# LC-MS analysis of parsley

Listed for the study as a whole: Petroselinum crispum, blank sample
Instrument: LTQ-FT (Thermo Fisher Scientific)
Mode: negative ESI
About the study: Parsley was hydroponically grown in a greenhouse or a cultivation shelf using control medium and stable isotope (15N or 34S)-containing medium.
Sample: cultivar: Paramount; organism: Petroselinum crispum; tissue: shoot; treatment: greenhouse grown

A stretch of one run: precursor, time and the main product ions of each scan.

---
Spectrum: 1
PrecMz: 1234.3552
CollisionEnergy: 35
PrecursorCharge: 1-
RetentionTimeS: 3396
mzs: [583.709, 587.276, 627.679, 1071.919, 1133.631, 1202.511, 1214.179]
intensities: [44, 33, 20, 100, 83, 24, 70]

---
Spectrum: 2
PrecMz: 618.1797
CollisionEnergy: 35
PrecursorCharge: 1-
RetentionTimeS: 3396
mzs: [307.069, 308.207, 309.265, 310.176, 325.241, 326.210, 327.226, 328.158, 350.309, 351.193, 352.026, 391.202, 409.785, 427.259, 428.179, 429.162, 430.268, 451.377, 452.276, 453.192, 454.213, 469.162, 470.177, 471.137, 472.157, 473.202, 474.246, 511.665, 512.426, 514.149, 515.204, 516.167, 554.271, 556.179, 557.759, 574.152]
intensities: [7, 8, 5, 6, 4, 4, 3, 2, 4, 6, 5, 2, 2, 10, 23, 14, 27, 2, 5, 11, 16, 3, 27, 44, 100, 37, 65, 5, 14, 9, 9, 21, 5, 20, 3, 4]

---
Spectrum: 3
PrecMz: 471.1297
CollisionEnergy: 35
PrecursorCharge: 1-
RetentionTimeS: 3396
mzs: [145.010, 146.061, 162.990, 186.958, 289.137, 307.145, 325.198, 327.263, 350.174, 351.289, 427.192, 453.264]
intensities: [6, 1, 26, 1, 1, 100, 8, 1, 2, 1, 44, 2]

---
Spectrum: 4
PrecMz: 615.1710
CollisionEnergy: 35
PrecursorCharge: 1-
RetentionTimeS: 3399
mzs: [187.002, 229.053, 305.117, 307.207, 325.057, 349.232, 367.105, 389.142, 409.222, 425.184, 427.182, 451.150, 453.147, 469.164, 471.218, 509.233, 513.150, 553.083, 555.215, 571.164]
intensities: [2, 1, 1, 23, 9, 9, 2, 4, 1, 12, 37, 22, 1, 100, 82, 15, 26, 23, 2, 5]

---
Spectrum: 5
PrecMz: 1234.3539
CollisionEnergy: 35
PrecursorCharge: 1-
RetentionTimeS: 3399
mzs: [947.921]
intensities: [100]

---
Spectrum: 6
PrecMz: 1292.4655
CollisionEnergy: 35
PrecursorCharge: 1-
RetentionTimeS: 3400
mzs: [531.871, 935.302]
intensities: [100, 92]

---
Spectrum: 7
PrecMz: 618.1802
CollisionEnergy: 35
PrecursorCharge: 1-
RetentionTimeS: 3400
mzs: [307.102, 308.235, 309.178, 310.181, 326.239, 327.307, 328.147, 350.288, 351.119, 426.075, 427.155, 428.176, 429.269, 430.305, 452.188, 453.158, 454.253, 456.392, 469.233, 470.245, 471.093, 472.150, 473.329, 474.254, 510.157, 511.250, 512.243, 514.154, 515.339, 516.279, 554.284, 555.518, 556.140, 558.034, 574.089, 600.183]
intensities: [4, 13, 8, 7, 5, 8, 3, 5, 6, 7, 10, 27, 18, 33, 7, 12, 18, 2, 4, 33, 51, 100, 52, 73, 4, 4, 16, 8, 10, 26, 4, 4, 20, 3, 7, 2]

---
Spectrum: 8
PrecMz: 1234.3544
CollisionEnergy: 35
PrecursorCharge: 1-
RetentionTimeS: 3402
mzs: [765.735, 1132.263, 1146.232, 1186.232, 1213.886, 1215.253, 1216.292]
intensities: [29, 98, 23, 25, 100, 41, 33]

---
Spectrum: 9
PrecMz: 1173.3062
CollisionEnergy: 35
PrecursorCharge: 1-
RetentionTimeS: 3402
mzs: [1155.429]
intensities: [100]

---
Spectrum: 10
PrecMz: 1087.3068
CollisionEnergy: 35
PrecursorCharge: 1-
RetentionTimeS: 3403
mzs: [389.358, 410.843, 523.648, 745.645, 923.254, 925.413, 985.538, 1025.285, 1087.302]
intensities: [29, 9, 32, 9, 33, 100, 13, 27, 17]

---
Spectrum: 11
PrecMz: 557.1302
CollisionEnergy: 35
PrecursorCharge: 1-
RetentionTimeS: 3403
mzs: [163.053, 349.159, 469.303, 471.134, 513.077]
intensities: [3, 8, 3, 3, 100]

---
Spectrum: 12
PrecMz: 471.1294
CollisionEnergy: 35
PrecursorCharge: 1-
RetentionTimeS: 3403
mzs: [145.019, 162.995, 187.069, 289.071, 307.097, 325.104, 349.197, 350.226, 427.204]
intensities: [6, 42, 2, 2, 100, 6, 2, 2, 36]

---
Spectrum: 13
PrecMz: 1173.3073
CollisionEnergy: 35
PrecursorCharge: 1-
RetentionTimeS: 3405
mzs: [761.274]
intensities: [100]

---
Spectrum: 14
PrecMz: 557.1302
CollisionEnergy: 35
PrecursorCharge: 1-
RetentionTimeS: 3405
mzs: [163.121, 349.202, 469.343, 471.119, 513.110]
intensities: [3, 6, 3, 3, 100]

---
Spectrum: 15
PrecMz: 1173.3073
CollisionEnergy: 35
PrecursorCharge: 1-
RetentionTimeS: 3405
mzs: [1087.966, 1153.880]
intensities: [98, 100]

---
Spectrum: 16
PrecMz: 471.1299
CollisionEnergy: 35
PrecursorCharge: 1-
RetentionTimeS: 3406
mzs: [145.056, 146.087, 163.016, 187.128, 289.225, 307.103, 325.177, 326.287, 349.132, 350.154, 427.181, 453.303]
intensities: [8, 2, 49, 1, 2, 100, 8, 2, 2, 5, 33, 1]

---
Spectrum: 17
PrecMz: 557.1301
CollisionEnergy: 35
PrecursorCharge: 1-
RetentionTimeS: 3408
mzs: [163.055, 349.110, 469.204, 471.169, 513.091]
intensities: [2, 5, 2, 3, 100]

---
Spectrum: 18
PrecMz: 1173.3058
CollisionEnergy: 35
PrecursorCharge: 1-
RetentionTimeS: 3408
mzs: [1130.219]
intensities: [100]

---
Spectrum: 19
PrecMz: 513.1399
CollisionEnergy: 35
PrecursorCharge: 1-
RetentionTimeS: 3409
mzs: [162.974, 187.137, 325.181, 349.132, 367.007, 469.172]
intensities: [42, 1, 5, 100, 1, 35]

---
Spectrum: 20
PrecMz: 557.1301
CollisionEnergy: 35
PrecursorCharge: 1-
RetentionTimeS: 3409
mzs: [163.076, 349.187, 350.213, 469.314, 471.130, 472.251, 513.134, 514.158]
intensities: [2, 3, 2, 2, 3, 2, 100, 80]

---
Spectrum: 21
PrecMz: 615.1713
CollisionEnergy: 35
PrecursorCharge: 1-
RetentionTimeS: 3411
mzs: [305.247, 306.157, 307.103, 308.216, 325.144, 326.190, 349.132, 350.197, 367.078, 368.212, 389.386, 390.342, 407.369, 425.281, 426.230, 427.184, 428.217, 451.156, 452.248, 469.148, 470.251, 471.141, 472.096, 509.466, 510.327, 513.101, 514.103, 553.136, 554.190, 555.986, 572.193]
intensities: [2, 1, 16, 11, 6, 7, 8, 6, 1, 1, 2, 4, 1, 8, 8, 21, 50, 11, 19, 46, 100, 31, 87, 5, 23, 9, 28, 3, 27, 3, 8]

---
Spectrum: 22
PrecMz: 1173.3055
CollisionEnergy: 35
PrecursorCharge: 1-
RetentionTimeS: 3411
mzs: [1155.428, 1156.596]
intensities: [80, 100]

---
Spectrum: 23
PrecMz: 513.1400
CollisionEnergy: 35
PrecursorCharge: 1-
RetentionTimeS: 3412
mzs: [163.068, 187.035, 325.244, 349.148, 367.112, 469.220, 495.109]
intensities: [44, 1, 4, 100, 3, 35, 1]

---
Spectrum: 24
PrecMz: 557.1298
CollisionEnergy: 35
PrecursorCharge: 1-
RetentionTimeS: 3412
mzs: [349.236, 471.162, 513.072, 514.145]
intensities: [2, 2, 100, 5]

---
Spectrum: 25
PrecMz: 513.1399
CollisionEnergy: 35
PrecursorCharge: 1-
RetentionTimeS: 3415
mzs: [145.102, 163.035, 187.055, 325.106, 349.079, 367.135, 469.208]
intensities: [1, 43, 2, 4, 100, 3, 35]

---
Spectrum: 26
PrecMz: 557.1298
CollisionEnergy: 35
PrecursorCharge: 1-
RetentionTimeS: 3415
mzs: [349.248, 471.263, 513.126, 514.048]
intensities: [2, 3, 100, 4]

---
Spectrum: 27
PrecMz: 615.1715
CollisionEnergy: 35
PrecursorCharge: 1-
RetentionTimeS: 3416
mzs: [306.223, 307.228, 308.248, 325.127, 326.138, 349.090, 350.119, 367.215, 368.278, 389.174, 390.118, 408.202, 425.171, 426.182, 427.217, 428.340, 451.184, 452.294, 454.123, 469.202, 470.202, 471.139, 472.121, 509.463, 510.277, 513.251, 514.120, 553.009, 554.157, 555.578, 571.383, 572.205]
intensities: [2, 13, 8, 8, 6, 6, 6, 1, 1, 4, 3, 2, 9, 9, 23, 53, 12, 14, 1, 46, 100, 34, 84, 5, 22, 9, 25, 6, 23, 1, 2, 7]

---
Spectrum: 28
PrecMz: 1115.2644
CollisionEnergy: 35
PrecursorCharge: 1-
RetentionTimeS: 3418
mzs: [452.178]
intensities: [100]

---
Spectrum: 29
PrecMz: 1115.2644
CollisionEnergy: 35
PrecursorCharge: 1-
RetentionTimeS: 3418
mzs: [1097.469]
intensities: [100]

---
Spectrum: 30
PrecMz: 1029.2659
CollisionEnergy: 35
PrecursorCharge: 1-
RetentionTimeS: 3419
mzs: [943.416, 985.113, 986.356]
intensities: [5, 100, 17]

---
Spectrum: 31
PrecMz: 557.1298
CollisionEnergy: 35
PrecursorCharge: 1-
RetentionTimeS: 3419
mzs: [349.181, 350.072, 351.237, 471.264, 472.117, 473.232, 513.390, 514.338, 515.141]
intensities: [1, 1, 2, 1, 2, 4, 15, 54, 100]

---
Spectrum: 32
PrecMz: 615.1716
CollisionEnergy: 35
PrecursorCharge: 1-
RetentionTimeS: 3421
mzs: [229.159, 305.252, 307.217, 325.133, 349.153, 367.224, 389.279, 407.015, 409.459, 425.172, 427.215, 451.288, 469.206, 471.210, 509.173, 513.076, 553.157, 571.236]
intensities: [1, 2, 18, 8, 8, 2, 4, 2, 1, 19, 64, 17, 100, 76, 22, 20, 15, 6]

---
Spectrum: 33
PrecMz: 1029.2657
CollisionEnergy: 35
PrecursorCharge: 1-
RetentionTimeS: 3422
mzs: [469.394, 913.186, 943.205, 985.223]
intensities: [19, 54, 19, 100]

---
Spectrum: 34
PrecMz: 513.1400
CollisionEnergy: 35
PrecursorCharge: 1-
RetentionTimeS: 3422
mzs: [145.145, 163.060, 164.006, 186.994, 325.223, 326.272, 349.115, 350.120, 367.271, 368.241, 410.200, 469.143, 470.198, 496.139]
intensities: [2, 54, 23, 2, 6, 4, 84, 100, 2, 2, 2, 16, 44, 1]

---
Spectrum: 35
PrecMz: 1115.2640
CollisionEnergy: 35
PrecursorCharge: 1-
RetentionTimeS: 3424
mzs: [941.235]
intensities: [100]

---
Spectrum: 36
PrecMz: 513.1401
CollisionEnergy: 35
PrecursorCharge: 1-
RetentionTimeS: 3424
mzs: [145.032, 162.993, 164.030, 187.038, 325.164, 326.164, 349.153, 350.215, 367.152, 469.162, 470.174]
intensities: [1, 49, 10, 1, 6, 2, 100, 40, 3, 24, 22]

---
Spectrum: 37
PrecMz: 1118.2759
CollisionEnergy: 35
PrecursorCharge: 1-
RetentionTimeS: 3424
mzs: [761.741]
intensities: [100]

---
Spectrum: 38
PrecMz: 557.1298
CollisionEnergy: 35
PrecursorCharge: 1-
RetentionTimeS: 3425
mzs: [350.238, 351.129, 471.031, 472.088, 473.207, 513.196, 514.322, 515.193, 541.214]
intensities: [1, 1, 2, 2, 4, 12, 53, 100, 1]

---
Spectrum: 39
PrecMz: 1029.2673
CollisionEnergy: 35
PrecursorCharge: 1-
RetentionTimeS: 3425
mzs: [591.133, 838.320, 985.341, 1009.842, 1011.233]
intensities: [68, 25, 100, 66, 50]

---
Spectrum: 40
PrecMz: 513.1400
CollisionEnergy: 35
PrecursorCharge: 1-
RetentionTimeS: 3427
mzs: [145.014, 162.973, 164.102, 187.065, 325.150, 326.140, 349.149, 350.082, 367.187, 368.214, 410.172, 469.151, 470.152]
intensities: [2, 64, 20, 2, 4, 3, 100, 87, 2, 2, 1, 21, 44]
